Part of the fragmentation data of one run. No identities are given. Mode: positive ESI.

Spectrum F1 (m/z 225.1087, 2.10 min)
{"peaks": [[97.975,0.54],[135.042,0.35],[141.957,0.35],[153.098,0.55],[159.969,0.33],[172.041,0.50],[183.137,0.42],[189.087,0.18],[209.143,0.35],[212.048,0.49],[222.090,0.60],[225.112,1.00]]}

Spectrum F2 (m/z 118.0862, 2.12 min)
{"peaks": [[100.998,0.47],[111.262,0.45],[118.088,1.00]]}

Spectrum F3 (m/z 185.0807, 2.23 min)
{"peaks": [[85.068,0.39],[109.104,0.46],[120.042,0.41],[123.049,0.54],[125.055,0.26],[126.069,0.35],[132.980,0.39],[139.077,0.22],[141.968,0.46],[153.063,0.38],[154.066,0.54],[154.132,0.12],[161.977,0.39],[162.012,0.28],[167.061,0.23],[169.081,0.45],[170.054,0.44],[175.037,0.36],[185.084,1.00]]}

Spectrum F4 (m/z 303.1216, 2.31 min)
{"peaks": [[86.096,0.19],[95.047,0.19],[113.059,0.19],[121.083,0.19],[137.062,1.00],[138.062,0.22],[140.056,0.18],[151.036,0.17],[181.072,0.22],[187.094,0.18],[189.122,0.18],[195.037,0.18],[204.062,0.21],[205.114,0.21],[207.132,0.18],[258.085,0.18],[261.008,0.20],[269.142,0.19],[270.065,0.17],[285.141,0.17],[286.997,0.18],[287.115,0.21]]}

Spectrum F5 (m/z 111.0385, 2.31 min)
{"peaks": [[87.009,1.00],[88.021,0.77],[92.948,0.61],[99.015,0.65]]}

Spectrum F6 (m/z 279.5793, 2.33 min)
{"peaks": [[117.070,0.47],[121.068,0.41],[139.072,0.35],[143.115,0.37],[149.023,0.62],[153.053,0.45],[166.066,0.41],[170.995,0.36],[183.142,0.46],[185.088,0.61],[220.074,0.47],[225.149,0.40],[226.158,0.38],[243.125,0.77],[245.085,0.41],[251.113,0.52],[262.169,0.41],[263.097,0.56],[266.854,0.58],[268.069,1.00],[269.083,0.50],[277.076,0.43]]}

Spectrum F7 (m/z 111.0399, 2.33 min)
{"peaks": [[87.006,0.72],[88.118,0.20],[94.073,0.54],[96.011,0.46],[99.012,1.00],[99.028,0.56]]}

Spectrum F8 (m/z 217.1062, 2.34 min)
{"peaks": [[93.075,0.31],[97.068,0.50],[101.062,0.26],[125.002,0.53],[135.079,0.32],[139.072,0.35],[156.071,0.39],[165.129,0.28],[173.079,0.46],[181.082,0.46],[181.128,0.27],[183.106,0.77],[185.079,0.28],[198.092,0.32],[199.097,1.00],[199.134,0.34],[200.075,0.30],[200.100,0.47],[200.131,0.50],[200.973,0.50],[210.061,0.42],[217.109,0.82]]}

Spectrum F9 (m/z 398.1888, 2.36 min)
{"peaks": [[110.067,0.18],[126.055,0.22],[156.081,0.19],[167.070,0.46],[168.071,0.20],[170.893,0.17],[184.075,0.19],[220.083,0.19],[223.092,0.18],[237.159,0.20],[268.161,0.19],[317.171,0.29],[325.161,0.20],[326.019,0.20],[334.166,0.21],[352.188,0.26],[353.189,0.17],[354.199,0.21],[383.187,0.21],[393.272,0.17],[396.148,0.18],[398.194,1.00]]}

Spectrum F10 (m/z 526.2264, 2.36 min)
{"peaks": [[162.136,0.28],[171.052,0.34],[175.076,0.30],[193.060,0.29],[195.098,0.32],[211.079,0.31],[219.081,0.30],[233.088,0.29],[235.069,0.29],[253.084,0.52],[261.076,0.29],[267.166,0.40],[277.090,0.32],[283.147,0.32],[291.073,0.30],[293.120,0.51],[305.144,0.30],[311.129,0.40],[347.149,1.00],[350.191,0.34],[360.190,0.40],[421.218,0.32]]}

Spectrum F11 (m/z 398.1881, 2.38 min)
{"peaks": [[110.072,0.44],[124.944,0.54],[127.133,0.39],[163.077,0.49],[167.072,1.00],[168.072,0.71],[185.087,0.40],[197.131,0.40],[201.108,0.39],[209.088,0.47],[209.108,0.46],[243.063,0.43],[251.122,0.40],[314.112,0.45],[319.181,0.39],[330.109,0.39],[335.178,0.40],[352.184,0.48],[353.173,0.48],[354.216,0.42],[382.214,0.41],[389.230,0.45]]}

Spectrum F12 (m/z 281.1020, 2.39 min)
{"peaks": [[95.049,0.48],[115.053,0.59],[143.053,0.64],[167.176,0.50],[170.070,0.47],[172.051,0.53],[185.090,0.85],[189.002,0.53],[189.062,0.50],[192.064,0.70],[193.118,0.48],[206.095,0.59],[210.115,0.58],[232.060,0.85],[246.054,0.51],[259.059,0.69],[263.093,1.00],[263.148,0.50],[268.066,0.68],[270.055,0.60],[276.083,0.50],[277.070,0.52]]}

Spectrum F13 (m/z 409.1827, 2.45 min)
{"peaks": [[126.100,0.16],[156.076,0.25],[169.083,0.17],[195.076,0.19],[196.074,0.16],[203.086,0.16],[212.091,0.18],[214.105,0.16],[229.115,0.16],[230.985,0.22],[247.954,0.18],[266.186,0.23],[294.102,0.20],[340.107,0.19],[341.107,0.15],[345.176,0.25],[365.283,0.16],[375.174,0.20],[380.161,0.17],[382.976,0.18],[407.657,0.17],[409.188,1.00]]}

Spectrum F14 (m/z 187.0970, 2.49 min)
{"peaks": [[95.087,0.50],[96.102,0.46],[106.075,0.51],[118.083,0.30],[123.082,0.41],[124.081,0.26],[125.095,0.41],[141.091,0.24],[151.075,0.42],[163.112,0.43],[169.083,0.95],[171.067,0.26],[176.035,0.40],[187.100,1.00]]}

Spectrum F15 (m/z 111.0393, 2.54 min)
{"peaks": [[87.002,0.66],[88.021,0.36],[91.968,0.81],[96.011,1.00],[97.028,0.78],[99.014,0.75],[102.032,0.79]]}

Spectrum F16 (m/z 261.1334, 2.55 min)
{"peaks": [[93.067,0.19],[95.088,0.26],[99.050,0.18],[111.879,0.28],[123.082,0.42],[125.035,0.18],[144.063,0.17],[148.053,0.20],[151.073,0.31],[151.090,0.17],[169.092,0.43],[183.102,0.17],[187.098,0.34],[189.092,0.16],[192.026,0.17],[209.115,0.25],[226.119,0.17],[227.155,0.17],[238.155,0.22],[243.126,1.00],[243.157,0.20],[246.132,0.21]]}

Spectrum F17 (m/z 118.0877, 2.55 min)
{"peaks": [[80.947,0.41],[95.929,0.52],[118.087,1.00]]}

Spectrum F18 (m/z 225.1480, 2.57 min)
{"peaks": [[83.054,0.27],[91.053,0.47],[105.033,0.39],[106.034,0.50],[114.053,0.40],[114.961,0.27],[125.093,0.38],[137.066,0.30],[149.098,0.30],[156.081,0.53],[161.098,0.33],[165.106,0.33],[167.074,0.28],[181.045,0.34],[197.122,0.14],[200.973,0.52],[208.100,0.45],[209.107,0.46],[225.150,1.00]]}

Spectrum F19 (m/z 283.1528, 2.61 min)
{"peaks": [[97.064,0.22],[109.069,0.22],[110.070,0.18],[114.106,0.18],[119.086,0.26],[125.073,0.22],[137.136,0.18],[142.082,0.20],[154.029,0.29],[164.922,0.19],[170.068,0.19],[184.145,0.19],[202.110,0.22],[203.109,0.20],[207.101,0.20],[211.131,0.20],[218.126,0.21],[219.137,0.21],[231.033,0.25],[248.138,0.18],[266.140,0.21],[283.152,1.00]]}

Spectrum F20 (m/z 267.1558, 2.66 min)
{"peaks": [[89.063,0.22],[99.044,0.22],[115.074,0.23],[125.062,0.19],[135.081,0.14],[145.112,0.14],[167.105,0.20],[169.092,0.28],[175.076,0.25],[177.084,0.21],[180.128,0.21],[217.132,0.19],[221.160,0.21],[223.095,0.20],[231.127,0.24],[232.140,0.25],[248.082,0.14],[249.104,0.20],[249.150,0.24],[251.166,0.17],[253.079,0.11],[267.157,1.00]]}

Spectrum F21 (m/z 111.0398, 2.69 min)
{"peaks": [[99.011,1.00],[100.033,0.80],[102.042,0.45],[105.027,0.40]]}

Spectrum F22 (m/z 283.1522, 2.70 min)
{"peaks": [[84.079,0.38],[123.078,0.35],[127.039,0.49],[137.061,0.36],[140.055,0.47],[161.103,0.30],[163.117,0.51],[177.057,0.43],[181.146,0.53],[185.052,0.31],[187.111,0.31],[189.084,0.39],[193.132,0.33],[223.137,0.40],[225.106,0.37],[242.011,0.33],[248.129,0.29],[261.089,0.35],[263.126,0.39],[265.055,0.32],[281.163,0.35],[283.152,1.00]]}

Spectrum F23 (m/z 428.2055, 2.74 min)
{"peaks": [[81.058,0.91],[86.096,0.74],[124.001,0.74],[165.088,0.77],[167.071,0.80],[181.120,0.71],[184.077,0.91],[189.128,0.84],[219.011,0.71],[249.123,0.77],[252.087,0.74],[252.122,0.91],[267.075,0.78],[267.156,0.90],[280.172,0.72],[289.068,0.86],[290.103,1.00],[301.108,0.87],[313.092,0.81],[343.074,0.84],[347.085,0.91],[363.219,0.96]]}

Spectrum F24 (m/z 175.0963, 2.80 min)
{"peaks": [[83.090,0.40],[87.054,0.46],[96.042,0.30],[101.058,0.27],[106.941,0.15],[111.096,0.46],[111.934,0.13],[113.093,0.11],[128.962,0.36],[129.094,0.45],[129.980,0.21],[131.109,0.36],[157.086,0.99],[158.087,0.44],[175.098,1.00]]}

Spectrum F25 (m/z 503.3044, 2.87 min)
{"peaks": [[117.085,0.53],[131.068,0.66],[133.086,0.89],[163.105,0.52],[175.092,0.47],[177.113,1.00],[192.153,0.49],[230.115,0.46],[240.042,0.50],[241.118,0.51],[268.112,0.49],[286.159,0.59],[287.111,0.47],[307.121,0.47],[309.187,0.50],[325.176,0.73],[363.022,0.49],[409.714,0.68],[459.299,0.48],[488.269,0.55],[500.206,0.58],[503.298,0.91]]}

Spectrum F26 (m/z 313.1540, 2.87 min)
{"peaks": [[105.035,0.61],[110.979,0.61],[121.081,0.53],[145.064,0.50],[174.141,0.62],[191.088,0.58],[207.081,0.56],[209.111,0.57],[211.077,0.72],[215.083,0.54],[225.146,0.53],[234.077,0.74],[237.091,1.00],[239.110,0.71],[245.070,0.54],[253.114,0.62],[259.136,0.62],[263.129,0.71],[277.138,0.53],[279.143,0.57],[295.201,0.65],[296.182,0.54]]}

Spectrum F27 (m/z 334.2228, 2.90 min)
{"peaks": [[89.057,0.34],[101.062,0.41],[107.068,0.35],[137.061,0.62],[149.061,1.00],[151.068,0.38],[166.089,0.71],[167.072,0.63],[180.072,0.34],[190.122,0.39],[194.189,0.38],[209.117,0.34],[212.001,0.35],[223.171,0.38],[233.032,0.34],[258.110,0.39],[297.168,0.34],[298.198,0.42],[303.116,0.34],[312.375,0.40],[315.128,0.37],[318.039,0.35]]}

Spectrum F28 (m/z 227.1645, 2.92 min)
{"peaks": [[99.047,0.48],[103.072,0.44],[105.037,0.45],[109.062,0.40],[114.055,0.38],[121.099,0.40],[122.072,0.50],[123.075,0.65],[123.117,0.78],[124.083,0.45],[127.075,0.46],[149.062,0.81],[151.113,0.46],[155.078,0.46],[177.052,0.35],[191.137,0.50],[199.033,0.35],[209.079,0.39],[209.117,0.82],[209.152,0.72],[211.090,0.47],[227.161,1.00]]}

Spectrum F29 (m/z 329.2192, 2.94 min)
{"peaks": [[95.086,0.16],[97.083,0.16],[105.031,0.16],[125.062,0.16],[131.084,0.16],[137.056,0.17],[149.057,0.23],[151.042,0.17],[151.076,0.23],[155.108,0.24],[173.080,0.17],[189.093,0.20],[200.128,0.16],[216.982,0.15],[219.161,0.18],[237.095,0.21],[267.120,0.15],[291.164,0.17],[311.092,0.16],[313.144,0.19],[327.176,0.15],[329.216,1.00]]}

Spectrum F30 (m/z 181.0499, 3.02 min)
{"peaks": [[97.064,0.13],[97.969,0.29],[97.994,0.09],[110.899,0.09],[125.059,0.15],[143.998,0.27],[152.960,0.11],[153.061,0.29],[157.974,0.13],[163.133,0.17],[181.052,1.00]]}

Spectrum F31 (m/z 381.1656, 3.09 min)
{"peaks": [[127.084,0.37],[137.070,0.68],[139.051,0.41],[139.079,0.54],[140.070,0.37],[151.034,0.39],[163.077,0.48],[183.102,0.39],[203.106,0.52],[211.148,0.37],[225.107,0.37],[267.192,0.38],[271.155,0.39],[320.184,0.38],[327.215,0.48],[345.154,1.00],[345.187,0.58],[347.229,0.40],[361.126,0.41],[363.154,0.59],[366.199,0.45],[379.177,0.42]]}

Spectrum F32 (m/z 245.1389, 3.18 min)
{"peaks": [[99.083,0.66],[125.098,0.62],[129.088,0.37],[170.981,0.54],[173.101,0.55],[174.146,0.47],[182.156,0.50],[189.103,0.46],[189.144,0.45],[205.137,0.36],[209.036,0.61],[209.082,0.45],[209.114,0.48],[210.055,0.57],[211.135,0.50],[218.175,0.55],[221.095,0.43],[226.185,0.68],[227.133,0.57],[228.162,0.61],[229.142,0.74],[245.135,1.00]]}

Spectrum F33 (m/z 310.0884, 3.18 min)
{"peaks": [[99.043,0.44],[117.090,0.45],[123.084,0.48],[125.096,0.43],[127.073,0.46],[140.916,0.56],[151.112,0.52],[169.054,0.50],[196.082,0.54],[222.067,0.47],[229.070,0.59],[234.110,0.44],[235.109,0.45],[237.093,0.66],[251.131,0.49],[261.088,0.52],[263.106,0.91],[265.151,0.44],[291.103,1.00],[292.104,0.43],[293.144,0.43],[300.943,0.55]]}

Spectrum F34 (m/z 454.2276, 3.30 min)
{"peaks": [[120.075,0.50],[123.080,0.47],[124.081,0.74],[137.065,0.48],[156.071,0.57],[156.093,0.59],[167.082,0.47],[181.047,1.00],[183.113,0.51],[183.140,0.64],[199.103,0.67],[217.079,0.47],[219.167,0.49],[239.977,0.61],[247.110,0.49],[283.177,0.61],[324.228,0.63],[419.185,0.71],[420.201,0.90],[437.267,0.48],[439.269,0.47],[451.223,0.52]]}

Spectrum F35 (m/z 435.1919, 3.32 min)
{"peaks": [[95.065,0.09],[96.060,0.08],[107.049,0.15],[108.055,0.12],[121.040,0.08],[133.064,0.28],[133.087,0.08],[139.051,0.27],[140.052,0.16],[167.074,0.08],[189.114,0.08],[192.051,0.10],[213.126,0.09],[229.094,0.08],[293.186,0.09],[294.205,0.10],[383.245,0.10],[406.153,0.08],[414.185,0.08],[415.732,0.11],[418.232,0.08],[435.191,1.00]]}

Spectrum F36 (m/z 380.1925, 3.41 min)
{"peaks": [[97.068,0.19],[120.049,0.19],[139.077,0.19],[155.068,0.31],[155.097,0.18],[173.081,1.00],[173.104,0.21],[175.040,0.24],[197.114,0.18],[217.107,0.57],[218.109,0.20],[230.128,0.27],[235.120,0.23],[248.884,0.19],[250.024,0.22],[279.184,0.19],[291.117,0.22],[327.223,0.19],[345.152,0.58],[346.158,0.23],[352.692,0.18],[370.178,0.22]]}

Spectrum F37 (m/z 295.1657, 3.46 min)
{"peaks": [[98.977,0.20],[107.085,0.20],[121.040,0.31],[131.079,0.20],[139.114,0.18],[144.077,0.19],[159.056,0.21],[185.117,0.26],[203.129,0.39],[209.114,0.19],[223.110,0.21],[232.176,0.17],[233.155,0.20],[241.142,0.34],[242.150,0.22],[247.128,0.19],[259.153,0.69],[264.110,0.18],[276.195,0.23],[277.151,0.80],[278.156,0.33],[295.167,1.00]]}

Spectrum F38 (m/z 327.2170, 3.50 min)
{"peaks": [[95.051,0.61],[95.092,0.64],[97.103,0.51],[115.055,0.54],[125.099,0.50],[131.040,0.66],[143.109,0.48],[149.093,0.52],[167.112,0.50],[182.049,0.50],[211.073,0.49],[227.166,1.00],[241.204,0.50],[252.166,0.50],[255.113,0.50],[273.184,0.57],[290.171,0.48],[291.200,0.57],[303.076,0.58],[308.071,0.48],[308.113,0.72],[325.202,0.50]]}

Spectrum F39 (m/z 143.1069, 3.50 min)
{"peaks": [[87.018,0.42],[97.106,0.39],[101.092,0.41],[102.036,0.21],[107.967,0.27],[125.096,0.67],[143.108,1.00]]}

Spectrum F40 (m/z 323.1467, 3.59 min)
{"peaks": [[95.061,0.11],[123.084,0.16],[123.113,0.09],[149.095,0.09],[156.085,0.15],[165.088,0.13],[181.050,0.10],[187.118,0.12],[195.107,0.10],[204.136,0.09],[207.132,0.11],[229.103,0.12],[235.957,0.11],[259.123,0.10],[259.184,0.09],[263.113,0.10],[283.271,0.11],[289.156,0.10],[303.178,0.14],[305.161,0.10],[321.159,0.09],[323.149,1.00]]}

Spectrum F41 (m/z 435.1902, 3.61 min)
{"peaks": [[89.074,0.09],[107.050,0.26],[121.040,0.23],[125.093,0.08],[133.067,0.09],[165.132,0.07],[188.083,0.08],[189.114,0.09],[195.137,0.09],[231.120,0.08],[235.081,0.09],[235.173,0.08],[245.140,0.13],[309.119,0.08],[345.121,0.09],[381.236,0.08],[402.168,0.13],[415.187,0.08],[417.180,0.21],[420.190,0.08],[433.271,0.10],[435.189,1.00]]}

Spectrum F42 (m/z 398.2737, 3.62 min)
{"peaks": [[91.049,0.34],[103.079,0.58],[111.079,0.36],[123.113,0.34],[143.096,0.34],[173.093,0.48],[173.114,0.49],[196.977,0.46],[197.161,0.36],[213.126,0.45],[238.145,0.39],[245.148,0.38],[280.158,0.35],[322.161,0.35],[334.170,0.43],[345.220,0.34],[351.200,0.36],[357.107,0.39],[361.206,0.42],[381.252,0.44],[383.171,0.37],[398.271,1.00]]}

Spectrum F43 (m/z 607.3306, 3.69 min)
{"peaks": [[100.049,0.79],[131.084,0.48],[139.079,0.54],[155.815,0.47],[177.108,0.52],[181.049,1.00],[193.093,0.50],[293.159,0.63],[323.204,0.55],[326.173,0.46],[358.130,0.60],[396.896,0.48],[399.236,0.47],[410.137,0.62],[411.128,0.55],[412.169,0.58],[443.156,0.48],[473.120,0.50],[533.340,0.50],[536.268,0.47],[545.809,0.46],[590.276,0.50]]}

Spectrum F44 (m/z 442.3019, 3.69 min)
{"peaks": [[103.076,0.28],[117.092,0.34],[146.096,0.33],[167.071,0.36],[169.177,0.34],[177.110,0.32],[196.005,0.31],[217.103,0.28],[217.159,0.33],[257.041,0.27],[267.162,0.32],[270.088,0.28],[276.097,0.28],[289.089,0.30],[317.118,0.28],[321.209,0.28],[341.173,0.33],[371.184,0.31],[378.230,0.28],[409.103,0.28],[409.228,0.33],[442.300,1.00]]}

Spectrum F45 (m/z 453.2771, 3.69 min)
{"peaks": [[123.045,0.15],[166.832,0.19],[170.099,0.16],[175.118,0.17],[176.104,0.16],[193.118,0.17],[218.091,0.18],[227.101,0.20],[239.091,0.15],[250.096,0.18],[265.136,0.18],[361.168,0.15],[376.681,0.17],[401.200,0.17],[405.208,0.18],[419.262,0.15],[433.217,0.24],[434.242,0.16],[437.248,0.18],[451.221,0.40],[451.267,0.62],[453.277,1.00]]}

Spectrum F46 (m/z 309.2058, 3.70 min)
{"peaks": [[107.044,0.61],[110.074,0.72],[110.105,0.50],[121.040,0.74],[125.095,0.53],[133.101,0.55],[135.123,0.65],[147.081,0.66],[149.098,0.55],[151.109,1.00],[159.113,0.51],[165.129,0.68],[205.092,0.69],[205.117,0.55],[213.094,0.69],[217.144,0.67],[272.134,0.56],[273.160,0.64],[283.030,0.53],[290.178,0.60],[291.161,0.77],[309.209,0.94]]}

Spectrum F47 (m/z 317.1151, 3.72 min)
{"peaks": [[98.974,0.52],[105.039,0.70],[107.050,1.00],[111.083,0.45],[123.076,0.49],[130.052,0.45],[149.061,0.68],[162.043,0.51],[183.004,0.53],[185.048,0.57],[201.004,0.50],[223.165,0.50],[224.189,0.53],[227.137,0.45],[231.068,0.54],[239.103,0.45],[251.094,0.50],[257.044,0.57],[265.184,0.47],[284.182,0.42],[299.154,0.61],[300.224,0.42]]}

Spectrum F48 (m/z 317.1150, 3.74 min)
{"peaks": [[98.975,0.63],[99.042,1.00],[118.064,0.57],[129.095,0.64],[137.129,0.54],[139.114,0.55],[149.059,0.70],[185.036,0.63],[195.010,0.56],[200.154,0.59],[223.167,0.65],[226.144,0.55],[249.032,0.55],[249.083,0.55],[261.185,0.85],[267.039,0.67],[279.257,0.54],[282.248,0.55],[299.161,0.59],[310.049,0.65],[315.188,0.63],[317.116,0.85]]}

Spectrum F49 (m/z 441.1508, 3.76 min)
{"peaks": [[97.069,0.18],[128.076,0.16],[133.087,0.21],[153.095,0.19],[155.096,0.17],[173.130,0.15],[183.102,0.19],[184.077,0.16],[223.134,0.16],[285.171,0.16],[302.106,0.18],[319.207,0.15],[329.138,0.16],[342.114,0.17],[354.127,0.21],[393.201,0.16],[399.176,0.19],[408.267,0.17],[412.762,0.15],[424.254,0.16],[439.237,0.16],[441.152,1.00]]}

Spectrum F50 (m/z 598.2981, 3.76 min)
{"peaks": [[107.048,0.17],[112.047,0.12],[113.146,0.13],[121.101,0.12],[131.052,0.11],[133.044,0.11],[133.092,0.13],[143.105,0.13],[179.041,0.11],[183.097,0.11],[184.073,1.00],[184.100,0.12],[207.101,0.12],[210.087,0.13],[213.105,0.11],[227.125,0.12],[281.127,0.12],[307.177,0.19],[373.174,0.12],[381.220,0.12],[559.335,0.15],[598.299,0.49]]}

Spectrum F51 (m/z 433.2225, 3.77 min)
{"peaks": [[143.112,0.33],[149.090,0.33],[156.106,0.40],[167.073,0.79],[173.058,1.00],[186.119,0.38],[187.074,0.44],[189.109,0.54],[190.067,0.62],[191.074,0.34],[217.084,0.54],[217.117,0.34],[221.149,0.34],[226.149,0.35],[233.077,0.35],[261.095,0.51],[265.108,0.58],[307.164,0.39],[361.178,0.35],[403.132,0.49],[418.269,0.33],[433.217,0.68]]}

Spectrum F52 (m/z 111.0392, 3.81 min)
{"peaks": [[88.025,0.64],[90.525,1.00],[92.376,0.13],[98.514,0.64],[99.513,0.44],[99.534,0.66],[107.017,0.44],[108.538,0.40],[111.039,0.44]]}

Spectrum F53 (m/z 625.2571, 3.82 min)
{"peaks": [[134.048,0.32],[137.031,0.27],[155.096,0.24],[161.019,0.23],[175.113,0.39],[177.047,0.24],[181.050,0.27],[211.984,0.29],[229.935,0.25],[287.142,0.27],[334.120,0.27],[341.243,0.28],[394.740,0.25],[413.259,0.29],[417.099,0.25],[419.929,0.29],[455.256,0.22],[458.120,0.24],[519.205,0.54],[565.275,0.22],[623.333,0.24],[625.260,1.00]]}

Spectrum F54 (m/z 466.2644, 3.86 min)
{"peaks": [[125.055,0.36],[125.093,0.38],[133.085,0.36],[167.069,0.38],[169.084,0.41],[174.144,0.37],[189.115,0.70],[199.129,0.48],[225.079,0.37],[234.144,0.36],[253.111,0.36],[261.131,0.37],[285.981,0.36],[287.151,1.00],[349.158,0.52],[357.055,0.38],[411.205,0.38],[429.209,0.39],[430.245,0.41],[448.277,0.44],[463.275,0.37],[464.300,0.51]]}

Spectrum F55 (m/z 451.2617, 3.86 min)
{"peaks": [[114.087,0.19],[125.098,0.19],[137.059,0.18],[174.120,0.19],[180.081,0.19],[199.126,0.24],[225.107,0.19],[227.122,0.18],[231.118,0.19],[245.138,0.32],[260.806,0.20],[261.134,0.20],[271.178,0.19],[339.142,0.21],[347.170,0.19],[367.136,0.19],[378.137,0.19],[404.301,0.21],[413.216,0.20],[414.196,0.19],[435.237,0.21],[449.250,1.00]]}

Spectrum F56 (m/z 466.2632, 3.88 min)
{"peaks": [[116.068,0.50],[125.095,0.39],[141.075,0.37],[151.075,0.39],[155.102,0.37],[200.131,0.41],[227.124,0.53],[245.136,1.00],[260.117,0.45],[268.161,0.39],[289.160,0.36],[349.154,0.36],[387.272,0.37],[396.188,0.36],[411.204,0.40],[413.210,0.53],[431.231,0.70],[432.213,0.51],[432.257,0.39],[439.127,0.37],[447.238,0.50],[464.250,0.54]]}

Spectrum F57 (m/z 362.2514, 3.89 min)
{"peaks": [[101.060,0.47],[121.101,0.43],[135.116,0.44],[166.958,0.54],[167.082,0.43],[181.051,0.80],[194.153,0.42],[207.140,0.57],[208.072,0.57],[231.148,0.58],[261.185,0.44],[265.113,0.49],[271.207,0.46],[275.160,0.47],[275.199,0.43],[295.212,0.45],[308.225,0.47],[325.237,0.45],[326.202,0.45],[327.218,1.00],[345.195,0.54],[355.224,0.50]]}

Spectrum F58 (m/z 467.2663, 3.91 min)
{"peaks": [[123.082,0.21],[140.085,0.26],[167.110,0.21],[171.067,0.22],[171.100,0.38],[175.103,0.22],[185.101,0.22],[225.113,0.22],[245.139,0.32],[251.207,0.22],[263.081,0.21],[287.152,0.30],[295.058,0.22],[299.108,0.22],[302.120,0.30],[303.154,0.22],[365.230,0.23],[410.230,0.23],[413.220,0.53],[431.225,0.34],[465.250,0.62],[467.266,1.00]]}

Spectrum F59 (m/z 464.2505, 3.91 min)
{"peaks": [[121.062,0.38],[125.100,0.52],[140.092,0.52],[167.072,0.60],[169.084,0.44],[171.096,0.38],[183.107,0.70],[184.142,0.43],[214.122,0.45],[227.128,1.00],[239.082,0.44],[245.141,0.59],[252.106,0.43],[273.119,0.39],[320.159,0.40],[349.180,0.43],[350.154,0.39],[411.192,0.40],[429.227,0.94],[441.279,0.39],[446.300,0.46],[447.251,0.59]]}

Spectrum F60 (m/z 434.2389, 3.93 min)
{"peaks": [[94.040,0.49],[109.071,0.55],[111.079,0.42],[130.062,0.45],[163.110,0.74],[187.097,0.48],[191.110,0.47],[209.091,0.48],[213.111,0.71],[223.140,0.43],[245.121,0.52],[258.120,0.45],[284.141,0.45],[300.150,0.43],[312.248,0.47],[339.226,0.56],[348.219,0.45],[381.213,0.44],[399.203,1.00],[400.200,0.48],[401.239,0.59],[410.202,0.47]]}

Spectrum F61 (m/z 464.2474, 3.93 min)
{"peaks": [[85.069,0.40],[109.065,0.43],[139.054,0.48],[139.077,0.70],[149.090,0.41],[167.067,0.54],[168.077,0.41],[195.099,0.41],[223.178,0.61],[227.126,1.00],[231.136,0.51],[241.109,0.79],[245.142,0.42],[262.185,0.41],[273.066,0.40],[340.674,0.42],[341.210,0.45],[391.166,0.44],[424.152,0.43],[429.239,0.63],[431.233,0.43],[448.252,0.39]]}

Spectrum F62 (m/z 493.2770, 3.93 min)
{"peaks": [[147.075,0.39],[149.098,0.35],[162.043,0.45],[181.120,0.36],[189.095,0.45],[207.136,0.36],[208.072,0.32],[209.082,0.40],[215.098,0.33],[227.121,0.36],[231.115,0.44],[243.119,0.32],[245.138,0.47],[361.123,0.38],[422.103,0.34],[435.270,0.32],[456.237,0.38],[461.244,0.47],[473.254,0.38],[475.219,0.43],[491.264,0.37],[493.270,1.00]]}

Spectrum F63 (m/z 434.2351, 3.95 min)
{"peaks": [[101.066,0.75],[133.087,0.66],[155.109,0.58],[175.100,0.62],[181.042,0.55],[213.111,0.56],[217.091,0.64],[233.132,0.61],[255.095,0.57],[262.053,1.00],[323.029,0.72],[341.115,0.56],[359.097,0.62],[394.693,0.58],[397.237,0.79],[399.195,0.86],[399.822,0.63],[401.127,0.65],[401.242,0.67],[403.130,0.68],[415.173,0.58],[417.254,0.57]]}

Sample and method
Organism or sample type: Homo sapiens
Acquired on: maXis
Study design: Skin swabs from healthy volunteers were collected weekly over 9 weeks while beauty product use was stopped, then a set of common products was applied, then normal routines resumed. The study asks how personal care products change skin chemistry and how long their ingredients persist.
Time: week 9
Material: skin swab, Face
Treatment: personal products resumed
Clinical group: healthy
Method: C18 positive ESI, maXis Q-TOF
Project: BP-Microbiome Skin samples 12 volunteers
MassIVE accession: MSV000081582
